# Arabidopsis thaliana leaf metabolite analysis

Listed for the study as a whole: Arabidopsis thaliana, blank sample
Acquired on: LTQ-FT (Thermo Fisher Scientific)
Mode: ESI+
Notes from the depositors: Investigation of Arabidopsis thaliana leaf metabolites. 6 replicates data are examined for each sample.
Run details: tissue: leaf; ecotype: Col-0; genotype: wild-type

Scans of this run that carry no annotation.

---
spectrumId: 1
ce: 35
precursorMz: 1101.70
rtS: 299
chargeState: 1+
mass: [665.29, 1043.43, 1083.57, 647.34, 892.42, 485.34, 607.34, 486.28, 891.64, 632.41]
intensity: [100, 39, 26, 20, 12, 11, 9, 7, 6, 5]

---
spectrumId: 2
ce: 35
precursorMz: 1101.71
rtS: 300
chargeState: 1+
mass: [665.32, 1043.40, 1083.56, 647.30, 485.35, 892.40, 607.32, 486.30, 891.63, 834.39]
intensity: [100, 38, 23, 20, 11, 10, 9, 7, 7, 5]

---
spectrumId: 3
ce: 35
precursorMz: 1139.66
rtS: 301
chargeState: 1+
mass: [1081.59, 1082.60, 1121.64, 1122.62, 1083.62, 1010.57, 1111.51, 1011.50, 1053.51, 1123.71]
intensity: [100, 60, 35, 24, 6, 3, 3, 3, 3, 3]

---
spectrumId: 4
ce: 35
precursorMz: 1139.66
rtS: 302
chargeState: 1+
mass: [1081.65, 1082.60, 1121.69, 1122.63, 1010.52, 1053.59, 1083.55, 1111.54, 1011.46]
intensity: [100, 53, 36, 22, 4, 3, 3, 2, 2]

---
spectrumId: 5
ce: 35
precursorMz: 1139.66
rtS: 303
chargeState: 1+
mass: [1081.58, 1082.61, 1121.61, 1122.62, 1091.66, 1083.64, 1053.60, 1054.56, 1010.59, 1092.44]
intensity: [100, 60, 43, 27, 5, 5, 3, 3, 2, 2]

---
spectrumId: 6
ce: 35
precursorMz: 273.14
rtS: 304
mass: [174.99, 255.09, 228.56, 231.92, 245.00, 227.02, 226.35]
intensity: [100, 5, 4, 3, 3, 2, 2]

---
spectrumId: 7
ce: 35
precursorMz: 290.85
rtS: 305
mass: [206.87, 123.03, 207.99]
intensity: [100, 3, 2]

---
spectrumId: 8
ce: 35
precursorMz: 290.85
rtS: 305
mass: [206.81, 123.02, 207.90]
intensity: [100, 2, 2]

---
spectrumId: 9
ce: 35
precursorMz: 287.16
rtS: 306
mass: [212.74, 123.10, 268.98, 185.15, 214.94, 270.01, 270.94, 218.45, 223.52, 202.91]
intensity: [100, 55, 37, 31, 23, 19, 18, 14, 12, 12]

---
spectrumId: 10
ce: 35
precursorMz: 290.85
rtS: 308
mass: [206.86, 123.07]
intensity: [100, 3]

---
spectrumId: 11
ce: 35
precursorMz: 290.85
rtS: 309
mass: [206.84, 123.06]
intensity: [100, 2]

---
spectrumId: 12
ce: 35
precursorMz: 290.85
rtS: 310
mass: [206.84, 123.02, 207.96]
intensity: [100, 3, 2]

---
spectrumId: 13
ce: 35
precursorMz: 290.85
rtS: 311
mass: [206.86, 123.09]
intensity: [100, 3]

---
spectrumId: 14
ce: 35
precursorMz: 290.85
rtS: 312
mass: [206.96, 123.12]
intensity: [100, 3]

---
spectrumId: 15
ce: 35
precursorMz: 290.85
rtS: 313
mass: [206.89, 123.04, 207.93]
intensity: [100, 3, 2]

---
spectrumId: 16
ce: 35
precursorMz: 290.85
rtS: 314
mass: [206.88, 207.99, 123.06]
intensity: [100, 3, 3]

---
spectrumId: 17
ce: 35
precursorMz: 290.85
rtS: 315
mass: [206.83, 123.08, 207.98]
intensity: [100, 3, 2]

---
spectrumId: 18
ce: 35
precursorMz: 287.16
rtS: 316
mass: [213.00, 247.92, 249.91, 268.85, 251.00, 212.38, 211.10, 207.06, 185.22, 215.07]
intensity: [100, 93, 80, 77, 18, 14, 13, 10, 9, 8]

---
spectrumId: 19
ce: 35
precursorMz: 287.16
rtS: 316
mass: [248.03, 249.96, 212.95, 268.85, 251.13, 241.97, 243.96, 224.47, 210.91, 185.12]
intensity: [100, 75, 68, 42, 10, 7, 7, 6, 6, 5]

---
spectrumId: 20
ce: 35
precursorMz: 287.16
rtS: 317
mass: [247.96, 249.89, 212.84, 268.82, 251.08, 104.28, 242.15, 211.02, 224.93, 249.01]
intensity: [100, 96, 64, 61, 15, 15, 14, 12, 10, 8]

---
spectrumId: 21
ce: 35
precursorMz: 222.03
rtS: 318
mass: [163.08, 86.28, 205.04, 164.11]
intensity: [100, 7, 4, 3]

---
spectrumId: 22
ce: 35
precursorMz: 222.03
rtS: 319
mass: [162.98, 86.22, 205.05, 164.05]
intensity: [100, 7, 6, 3]

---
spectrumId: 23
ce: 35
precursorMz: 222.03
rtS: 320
mass: [163.05, 205.05, 86.24, 163.94, 207.12]
intensity: [100, 6, 5, 3, 3]

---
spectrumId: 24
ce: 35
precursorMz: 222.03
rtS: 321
mass: [162.98, 205.11, 86.28, 207.07]
intensity: [100, 8, 5, 4]

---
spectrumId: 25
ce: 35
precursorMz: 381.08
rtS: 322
mass: [311.84, 247.79, 312.91, 313.89, 296.14, 249.03, 310.93, 250.11, 362.11, 363.96]
intensity: [100, 78, 15, 10, 5, 5, 3, 3, 3, 3]

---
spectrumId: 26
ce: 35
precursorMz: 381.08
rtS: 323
mass: [311.90, 247.99, 312.98, 314.04, 247.04, 274.02, 235.11, 362.18, 248.91, 253.18]
intensity: [100, 31, 15, 15, 8, 5, 4, 3, 3, 3]

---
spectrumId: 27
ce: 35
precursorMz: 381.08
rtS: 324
mass: [311.89, 248.00, 312.97, 313.98, 247.01, 274.00, 145.25, 235.10, 362.11]
intensity: [100, 18, 13, 9, 6, 3, 2, 2, 2]

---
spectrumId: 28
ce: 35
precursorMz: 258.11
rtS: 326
mass: [104.22, 105.28]
intensity: [100, 5]

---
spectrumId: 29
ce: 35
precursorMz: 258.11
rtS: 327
mass: [104.21, 105.23]
intensity: [100, 4]

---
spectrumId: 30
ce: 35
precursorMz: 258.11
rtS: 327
mass: [104.17, 105.27]
intensity: [100, 5]

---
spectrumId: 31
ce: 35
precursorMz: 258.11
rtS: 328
mass: [104.22, 105.31]
intensity: [100, 6]

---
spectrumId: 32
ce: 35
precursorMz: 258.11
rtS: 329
mass: [104.20, 105.29]
intensity: [100, 5]

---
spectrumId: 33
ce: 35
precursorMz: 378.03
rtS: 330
mass: [310.01, 309.21, 307.98, 311.10]
intensity: [100, 22, 19, 12]

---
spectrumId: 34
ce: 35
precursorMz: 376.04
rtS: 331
mass: [307.97, 308.98, 358.16]
intensity: [100, 11, 3]

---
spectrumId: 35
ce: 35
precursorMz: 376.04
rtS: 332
mass: [307.96, 308.94]
intensity: [100, 12]

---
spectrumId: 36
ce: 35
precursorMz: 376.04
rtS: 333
mass: [307.94, 308.99]
intensity: [100, 11]

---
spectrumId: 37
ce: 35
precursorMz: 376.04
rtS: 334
mass: [307.96, 309.10]
intensity: [100, 11]

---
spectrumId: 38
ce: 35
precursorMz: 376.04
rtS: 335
mass: [307.91, 309.07]
intensity: [100, 12]

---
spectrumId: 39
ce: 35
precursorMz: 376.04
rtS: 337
mass: [307.93, 309.00]
intensity: [100, 12]

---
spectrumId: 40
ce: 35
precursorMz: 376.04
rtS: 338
mass: [307.91, 309.04]
intensity: [100, 11]

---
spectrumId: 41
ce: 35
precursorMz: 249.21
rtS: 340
mass: [173.03, 115.16, 117.26, 231.07, 101.15, 174.21, 175.17, 114.31, 116.38, 230.15]
intensity: [100, 26, 11, 7, 5, 5, 4, 3, 3, 2]

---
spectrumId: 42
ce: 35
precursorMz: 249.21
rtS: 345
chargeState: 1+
mass: [173.03, 115.04, 117.26, 231.03, 175.05, 174.31, 101.20, 116.40]
intensity: [100, 28, 9, 6, 6, 5, 5, 3]

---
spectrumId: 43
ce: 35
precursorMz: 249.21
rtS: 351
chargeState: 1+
mass: [173.04, 115.18, 117.27, 175.22, 114.55, 101.09, 174.12, 231.27, 116.40, 230.58]
intensity: [100, 22, 11, 8, 6, 6, 6, 4, 3, 2]

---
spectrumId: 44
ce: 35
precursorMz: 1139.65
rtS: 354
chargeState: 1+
mass: [1081.63, 1082.61, 1121.66, 1122.66, 1083.60, 1010.53, 1111.58, 1011.63, 1053.54, 914.38]
intensity: [100, 66, 37, 25, 7, 5, 3, 2, 2, 2]

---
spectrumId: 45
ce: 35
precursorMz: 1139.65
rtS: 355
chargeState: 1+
mass: [1081.61, 1082.64, 1121.65, 1122.62, 1010.57, 1083.55, 1053.49, 1111.64]
intensity: [100, 56, 37, 23, 5, 4, 3, 2]

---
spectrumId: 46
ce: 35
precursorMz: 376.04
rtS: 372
mass: [307.92, 308.93]
intensity: [100, 13]

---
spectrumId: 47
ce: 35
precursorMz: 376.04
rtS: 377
mass: [307.94, 308.95]
intensity: [100, 10]

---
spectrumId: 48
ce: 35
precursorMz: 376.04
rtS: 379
mass: [307.98, 308.99]
intensity: [100, 11]

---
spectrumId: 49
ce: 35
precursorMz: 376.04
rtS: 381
mass: [307.95, 309.02]
intensity: [100, 13]

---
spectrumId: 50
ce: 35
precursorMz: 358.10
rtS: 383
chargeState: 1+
mass: [196.08, 325.11, 128.13]
intensity: [100, 14, 4]

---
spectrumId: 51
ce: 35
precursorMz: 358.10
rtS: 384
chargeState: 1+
mass: [196.07, 325.11, 128.14]
intensity: [100, 11, 3]

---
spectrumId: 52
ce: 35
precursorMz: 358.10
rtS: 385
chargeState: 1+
mass: [196.14, 325.10, 128.14]
intensity: [100, 14, 3]

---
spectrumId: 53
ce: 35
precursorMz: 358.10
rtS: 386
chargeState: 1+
mass: [196.01, 325.18, 128.10]
intensity: [100, 13, 4]

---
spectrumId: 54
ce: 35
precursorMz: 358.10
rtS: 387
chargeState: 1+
mass: [196.03, 325.02, 128.21, 132.12]
intensity: [100, 15, 3, 2]

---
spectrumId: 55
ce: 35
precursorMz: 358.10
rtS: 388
mass: [196.15, 325.00, 128.11]
intensity: [100, 15, 3]

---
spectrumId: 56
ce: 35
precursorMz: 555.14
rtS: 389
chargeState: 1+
mass: [357.87, 474.48, 437.77, 196.13, 437.09, 392.75, 312.75, 275.93, 473.42]
intensity: [100, 64, 24, 12, 6, 5, 4, 3, 3]

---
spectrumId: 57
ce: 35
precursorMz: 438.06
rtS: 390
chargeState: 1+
mass: [357.99, 196.18, 275.72, 357.26]
intensity: [100, 21, 17, 13]

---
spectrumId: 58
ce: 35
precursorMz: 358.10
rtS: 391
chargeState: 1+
mass: [196.03, 325.02, 128.08]
intensity: [100, 13, 4]

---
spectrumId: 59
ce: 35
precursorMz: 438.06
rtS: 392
mass: [357.90, 196.16, 275.71, 420.94, 293.04, 333.96]
intensity: [100, 19, 15, 3, 3, 2]

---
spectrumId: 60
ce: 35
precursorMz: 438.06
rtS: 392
mass: [357.83, 196.15, 275.91, 420.96, 292.96, 333.93, 275.26]
intensity: [100, 19, 13, 4, 4, 4, 2]

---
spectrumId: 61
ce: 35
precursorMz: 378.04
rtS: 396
mass: [309.96, 308.01, 308.98, 310.90]
intensity: [100, 12, 12, 12]

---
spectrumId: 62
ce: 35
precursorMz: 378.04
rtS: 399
mass: [309.95, 307.98, 308.97, 310.92]
intensity: [100, 18, 14, 12]

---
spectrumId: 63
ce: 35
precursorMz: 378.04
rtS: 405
mass: [310.02, 309.17, 311.10, 307.99]
intensity: [100, 19, 10, 7]

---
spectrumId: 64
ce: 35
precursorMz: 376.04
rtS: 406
mass: [307.96, 309.02]
intensity: [100, 10]

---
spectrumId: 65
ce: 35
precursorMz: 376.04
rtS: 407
mass: [307.97, 308.99]
intensity: [100, 12]

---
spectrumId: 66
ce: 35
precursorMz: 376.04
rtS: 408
mass: [307.96, 309.00]
intensity: [100, 13]

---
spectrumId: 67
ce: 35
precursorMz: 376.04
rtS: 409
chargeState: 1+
mass: [307.99, 309.07]
intensity: [100, 12]

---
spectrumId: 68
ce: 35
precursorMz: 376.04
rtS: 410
mass: [307.93, 309.04]
intensity: [100, 12]

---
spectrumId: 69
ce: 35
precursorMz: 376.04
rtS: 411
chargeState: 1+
mass: [307.96, 309.01]
intensity: [100, 11]

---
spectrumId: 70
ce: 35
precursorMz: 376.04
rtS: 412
mass: [307.95, 308.96]
intensity: [100, 13]

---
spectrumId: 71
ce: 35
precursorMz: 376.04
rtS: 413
mass: [307.99, 308.98]
intensity: [100, 11]

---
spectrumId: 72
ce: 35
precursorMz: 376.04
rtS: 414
mass: [307.96, 308.93]
intensity: [100, 11]

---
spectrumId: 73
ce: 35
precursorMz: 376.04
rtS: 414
mass: [307.99, 309.10]
intensity: [100, 10]

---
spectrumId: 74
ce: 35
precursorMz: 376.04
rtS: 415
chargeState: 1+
mass: [307.92, 308.94]
intensity: [100, 13]

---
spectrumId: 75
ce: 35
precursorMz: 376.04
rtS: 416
mass: [307.98, 309.09]
intensity: [100, 11]

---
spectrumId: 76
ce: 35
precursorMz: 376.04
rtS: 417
mass: [308.00, 309.09]
intensity: [100, 10]

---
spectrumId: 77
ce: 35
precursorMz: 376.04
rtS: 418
mass: [307.98, 308.99]
intensity: [100, 11]

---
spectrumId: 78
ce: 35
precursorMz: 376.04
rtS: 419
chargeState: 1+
mass: [307.98, 309.00]
intensity: [100, 11]

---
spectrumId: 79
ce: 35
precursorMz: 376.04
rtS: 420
mass: [307.93, 308.99]
intensity: [100, 12]

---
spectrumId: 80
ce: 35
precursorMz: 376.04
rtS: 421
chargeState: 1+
mass: [308.00, 309.00]
intensity: [100, 12]

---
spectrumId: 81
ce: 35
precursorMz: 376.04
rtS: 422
mass: [307.93, 309.01]
intensity: [100, 11]

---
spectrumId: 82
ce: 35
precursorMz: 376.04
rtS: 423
mass: [307.95, 308.91]
intensity: [100, 12]

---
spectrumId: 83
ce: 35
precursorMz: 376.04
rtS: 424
mass: [307.91, 308.98]
intensity: [100, 11]

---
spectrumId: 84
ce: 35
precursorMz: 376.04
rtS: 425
mass: [307.94, 308.93]
intensity: [100, 11]

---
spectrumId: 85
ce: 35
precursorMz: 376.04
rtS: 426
mass: [307.93, 308.97]
intensity: [100, 13]

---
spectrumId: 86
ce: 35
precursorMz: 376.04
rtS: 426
mass: [307.96, 309.08]
intensity: [100, 11]

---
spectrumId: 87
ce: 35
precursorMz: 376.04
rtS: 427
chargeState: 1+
mass: [307.97, 309.02]
intensity: [100, 11]

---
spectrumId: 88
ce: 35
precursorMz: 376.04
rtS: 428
mass: [307.94, 308.95]
intensity: [100, 12]

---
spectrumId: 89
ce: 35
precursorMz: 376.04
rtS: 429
mass: [307.98, 309.08]
intensity: [100, 12]

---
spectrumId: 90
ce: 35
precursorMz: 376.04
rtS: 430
mass: [307.96, 309.02]
intensity: [100, 13]

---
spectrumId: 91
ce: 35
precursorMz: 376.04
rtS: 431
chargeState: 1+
mass: [307.98, 308.99]
intensity: [100, 12]

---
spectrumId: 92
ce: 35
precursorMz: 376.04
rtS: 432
mass: [307.97, 309.02]
intensity: [100, 10]

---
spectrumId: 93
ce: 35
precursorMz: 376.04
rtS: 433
mass: [307.95, 308.99]
intensity: [100, 12]

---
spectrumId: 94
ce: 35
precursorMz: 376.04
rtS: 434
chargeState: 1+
mass: [307.95, 308.94]
intensity: [100, 13]

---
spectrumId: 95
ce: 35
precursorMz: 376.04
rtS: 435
mass: [308.00, 308.98]
intensity: [100, 13]

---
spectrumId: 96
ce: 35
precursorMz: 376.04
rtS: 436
mass: [307.96, 309.02]
intensity: [100, 12]

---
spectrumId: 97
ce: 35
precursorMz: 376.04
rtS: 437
mass: [307.94, 309.06]
intensity: [100, 12]

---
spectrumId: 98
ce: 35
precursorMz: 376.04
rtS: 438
mass: [307.97, 309.03]
intensity: [100, 11]

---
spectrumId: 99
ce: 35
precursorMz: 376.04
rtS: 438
mass: [307.92, 308.94]
intensity: [100, 13]

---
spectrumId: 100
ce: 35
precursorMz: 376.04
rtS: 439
mass: [307.92, 308.91]
intensity: [100, 13]
